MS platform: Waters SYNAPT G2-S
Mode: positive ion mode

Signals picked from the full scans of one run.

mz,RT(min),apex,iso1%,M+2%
1007.157,7.82,2.2e2,-,-
265.104,7.82,2.1e2,-,-
755.369,7.84,2.0e3,71,-
641.335,7.84,7.1e2,-,-
332.161,7.84,6.1e2,-,-
264.901,7.84,2.9e2,-,-
327.863,7.84,2.9e2,-,-
249.109,7.84,2.8e2,-,-
228.177,7.84,2.4e2,-,-
184.862,7.84,2.0e2,-,-
302.819,7.84,1.8e2,-,-
241.105,7.84,1.8e2,-,-
377.195,7.85,3.1e3,35,-
303.159,7.85,2.5e3,35,-
731.401,7.85,1.3e3,32,-
561.347,7.85,7.3e2,-,-
599.302,7.85,5.5e2,-,-
501.259,7.85,5.3e2,-,-
578.374,7.85,5.3e2,-,-
333.174,7.85,4.6e2,-,-
219.099,7.85,3.3e2,-,-
210.114,7.85,2.9e2,-,-
373.212,7.87,2.0e3,50,-
392.188,7.87,2.0e3,25,-
362.221,7.87,1.3e3,38,-
391.192,7.87,1.0e3,40,-
381.195,7.87,6.8e2,-,-
381.726,7.87,5.4e2,-,-
415.190,7.87,5.1e2,-,-
723.435,7.87,5.0e2,-,-
426.179,7.87,4.6e2,-,-
224.130,7.87,4.6e2,-,-
197.078,7.87,3.8e2,-,-
321.167,7.87,3.4e2,-,-
402.184,7.87,3.1e2,-,-
276.155,7.87,3.1e2,-,-
277.881,7.87,2.9e2,-,-
219.898,7.87,2.7e2,-,-
119.086,7.87,2.6e2,-,-
350.192,7.87,2.4e2,-,-
759.394,7.87,2.2e2,-,-
258.895,7.87,1.9e2,-,-
285.100,7.87,1.8e2,-,-
179.107,7.89,1.4e3,21,-
195.063,7.89,8.0e2,-,-
761.392,7.89,5.6e2,-,-
335.137,7.89,5.4e2,-,-
362.251,7.89,5.0e2,-,-
378.283,7.89,4.9e2,-,-
307.151,7.89,4.1e2,-,-
266.910,7.89,3.1e2,-,-
185.928,7.89,2.8e2,-,-
240.156,7.89,2.8e2,-,-
341.878,7.89,2.6e2,-,-
285.130,7.90,1.2e3,-,-
775.427,7.90,9.1e2,-,-
354.174,7.90,8.1e2,-,-
342.263,7.90,8.0e2,-,-
481.399,7.90,6.9e2,43,-
295.151,7.90,5.7e2,-,-
187.126,7.90,5.5e2,-,-
685.356,7.90,5.1e2,-,-
192.940,7.90,4.8e2,-,-
383.196,7.90,4.7e2,-,-
245.137,7.90,4.5e2,-,-
426.214,7.90,3.8e2,-,-
244.883,7.90,3.4e2,-,-
271.893,7.90,3.4e2,-,-
192.911,7.90,3.3e2,-,-
337.106,7.90,3.2e2,-,-
399.208,7.92,3.4e3,48,-
269.136,7.92,1.2e3,-,-
321.130,7.92,1.1e3,-,-
403.739,7.92,9.4e2,48,-
223.169,7.92,8.9e2,-,-
523.271,7.92,7.7e2,49,-
613.338,7.92,5.6e2,-,-
805.418,7.92,5.3e2,-,-
217.050,7.92,4.8e2,-,-
407.197,7.92,4.2e2,-,-
208.131,7.92,2.9e2,-,-
214.967,7.92,2.4e2,-,-
366.863,7.92,2.3e2,-,-
214.930,7.92,2.2e2,-,-
789.442,7.94,3.6e3,41,-
257.136,7.94,2.9e3,-,-
395.225,7.94,2.5e3,43,-
414.201,7.94,2.3e3,43,-
279.156,7.94,1.6e3,-,-
384.234,7.94,1.6e3,37,-
301.161,7.94,1.4e3,-,-
413.204,7.94,1.0e3,38,-
247.085,7.94,9.2e2,-,-
403.208,7.94,8.6e2,-,-
263.058,7.94,8.4e2,-,-
622.400,7.94,6.4e2,-,-
605.375,7.94,6.0e2,-,-
437.203,7.94,5.1e2,-,-
448.192,7.94,4.5e2,-,-
327.157,7.94,4.5e2,-,-
217.032,7.94,3.7e2,-,-
205.084,7.94,3.6e2,-,-
173.962,7.94,3.1e2,-,-
205.060,7.97,1.8e3,-,-
152.017,7.97,1.6e3,-,-
261.020,7.97,8.8e2,-,-
133.065,7.97,8.4e2,-,-
201.089,7.97,6.8e2,-,-
545.285,7.97,6.1e2,50,-
259.059,7.97,5.6e2,-,-
657.368,7.97,4.6e2,-,-
405.207,7.97,4.1e2,-,-
209.951,7.97,3.1e2,-,-
190.944,7.97,2.8e2,-,-
635.384,7.97,2.1e2,-,-
421.221,7.98,3.7e3,37,-
833.469,7.98,3.1e3,38,-
213.110,7.98,3.1e3,10,-
417.238,7.98,2.9e3,41,-
435.219,7.98,1.2e3,28,-
376.188,7.98,1.2e3,-,-
819.454,7.98,6.9e2,-,-
425.221,7.98,6.5e2,-,-
849.439,7.98,5.1e2,-,-
291.145,7.98,4.8e2,-,-
394.218,7.98,4.6e2,-,-
414.761,7.98,4.3e2,-,-
459.215,7.98,4.1e2,-,-
459.279,7.98,3.0e2,-,-
133.101,7.98,2.4e2,-,-
158.977,7.98,2.0e2,-,-
178.946,7.98,1.9e2,-,-
671.381,8.00,2.9e3,33,-
436.215,8.00,2.3e3,50,-
406.247,8.00,1.8e3,40,-
425.752,8.00,1.6e3,59,-
193.130,8.00,1.3e3,-,-
567.297,8.00,9.4e2,50,-
150.969,8.00,5.6e2,-,-
355.171,8.00,5.6e2,-,-
336.194,8.00,4.2e2,-,-
470.206,8.00,4.0e2,-,-
349.186,8.00,3.8e2,-,-
282.222,8.00,3.6e2,-,-
335.181,8.00,3.4e2,-,-
446.210,8.00,3.3e2,-,-
267.896,8.00,2.7e2,-,-
236.878,8.00,2.5e2,-,-
210.117,8.00,2.1e2,-,-
210.149,8.02,8.2e2,-,-
133.086,8.02,5.2e2,-,-
427.223,8.02,4.9e2,-,-
252.156,8.02,3.7e2,-,-
141.936,8.02,3.2e2,-,-
687.357,8.02,3.2e2,-,-
443.235,8.03,3.7e3,41,-
398.201,8.03,1.2e3,-,-
863.479,8.03,6.6e2,-,-
893.470,8.03,5.1e2,-,-
416.231,8.03,4.2e2,-,-
349.183,8.03,4.2e2,-,-
393.210,8.03,3.9e2,-,-
163.060,8.03,3.8e2,-,-
303.177,8.03,3.7e2,-,-
451.217,8.03,3.2e2,-,-
237.147,8.03,2.7e2,-,-
180.961,8.03,2.6e2,-,-
428.261,8.05,2.5e3,50,-
877.496,8.05,2.5e3,44,-
439.252,8.05,2.4e3,54,-
458.228,8.05,2.3e3,38,-
149.060,8.05,2.2e3,-,-
447.765,8.05,2.0e3,39,-
589.311,8.05,1.2e3,48,-
265.016,8.05,1.1e3,-,-
457.230,8.05,9.4e2,49,-
295.048,8.05,8.2e2,-,-
447.235,8.05,6.4e2,-,-
305.820,8.05,5.3e2,-,-
440.757,8.05,5.2e2,-,-
435.254,8.05,5.0e2,-,-
317.193,8.05,4.2e2,-,-
435.205,8.05,4.0e2,-,-
313.163,8.05,3.9e2,-,-
773.410,8.05,3.7e2,-,-
436.772,8.05,3.6e2,-,-
492.218,8.05,3.6e2,-,-
468.223,8.05,3.4e2,-,-
715.407,8.07,2.1e3,41,-
223.094,8.07,2.0e3,-,-
377.186,8.07,8.0e2,-,-
159.969,8.07,7.9e2,-,-
201.112,8.07,6.4e2,-,-
358.207,8.07,5.0e2,-,-
449.233,8.07,3.7e2,-,-
164.129,8.07,3.1e2,-,-
116.985,8.07,2.7e2,-,-
465.248,8.09,3.6e3,44,-
921.521,8.09,2.2e3,36,-
469.778,8.09,2.1e3,53,-
